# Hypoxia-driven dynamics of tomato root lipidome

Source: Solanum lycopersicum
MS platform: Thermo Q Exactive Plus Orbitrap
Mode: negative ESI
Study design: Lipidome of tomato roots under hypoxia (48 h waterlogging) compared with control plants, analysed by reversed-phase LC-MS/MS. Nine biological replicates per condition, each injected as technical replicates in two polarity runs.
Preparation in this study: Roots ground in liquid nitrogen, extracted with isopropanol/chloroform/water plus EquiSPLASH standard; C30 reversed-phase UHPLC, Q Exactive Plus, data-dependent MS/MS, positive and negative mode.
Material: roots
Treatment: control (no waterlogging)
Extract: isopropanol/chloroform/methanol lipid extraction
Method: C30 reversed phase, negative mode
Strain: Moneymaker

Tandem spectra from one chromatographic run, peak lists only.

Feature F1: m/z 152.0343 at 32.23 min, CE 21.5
++++ (above 50% of base peak): 152.0343 | + (below 4%): 122.0357 108.0445

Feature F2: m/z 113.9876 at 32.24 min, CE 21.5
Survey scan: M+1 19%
++++ (above 50% of base peak): 69.9976 68.9943 | +++ (15-50%): 113.9877 | ++ (4-15%): 70.0724 59.0487 | + (below 4%): 97.9296 57.0330

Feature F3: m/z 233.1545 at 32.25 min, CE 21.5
++++ (above 50% of base peak): 233.1554 | +++ (15-50%): 201.9402 200.9396 138.9988 | ++ (4-15%): 200.8657 188.9414 159.8931 157.8843 112.9842 | + (below 4%): 201.8645 189.9415 175.8876 158.8929 158.8829 144.9518 137.0027 120.0803 100.9244

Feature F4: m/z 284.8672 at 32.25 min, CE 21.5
++++ (above 50% of base peak): 252.8771 | ++ (4-15%): 158.8898 112.9843 | + (below 4%): 163.0740 122.1593 121.0451

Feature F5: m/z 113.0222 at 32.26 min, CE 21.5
++++ (above 50% of base peak): 68.9943 | + (below 4%): 59.0487

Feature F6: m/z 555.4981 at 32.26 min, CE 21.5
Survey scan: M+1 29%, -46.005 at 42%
++++ (above 50% of base peak): 555.4978 | + (below 4%): 463.4503 185.9772 172.1396 94.0567 91.0208

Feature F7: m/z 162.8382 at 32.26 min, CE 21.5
++++ (above 50% of base peak): 162.8382 | +++ (15-50%): 118.9911 | ++ (4-15%): 119.0492 71.0726 71.0694 71.0653 | + (below 4%): 119.0128 74.0107 71.0122

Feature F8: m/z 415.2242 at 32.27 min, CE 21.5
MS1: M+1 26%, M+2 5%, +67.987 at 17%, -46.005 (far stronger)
++++ (above 50% of base peak): 213.9111 212.9104 | +++ (15-50%): 352.4356 250.8884 242.9125 215.1481 195.1015 112.9843 85.9130 65.9782

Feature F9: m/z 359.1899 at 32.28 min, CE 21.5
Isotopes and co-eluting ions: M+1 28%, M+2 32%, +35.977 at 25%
++++ (above 50% of base peak): 233.1665 112.9844 71.0122 | +++ (15-50%): 295.1805 254.3184 86.0638

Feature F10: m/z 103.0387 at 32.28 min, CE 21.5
++++ (above 50% of base peak): 57.0331 | +++ (15-50%): 103.0388 59.0488 | ++ (4-15%): 61.9869 59.0123

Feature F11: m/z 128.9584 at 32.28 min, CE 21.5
++++ (above 50% of base peak): 85.0280 | +++ (15-50%): 101.0229 79.1047

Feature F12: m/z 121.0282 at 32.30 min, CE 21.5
++++ (above 50% of base peak): 121.0283 | + (below 4%): 94.0281 56.0849
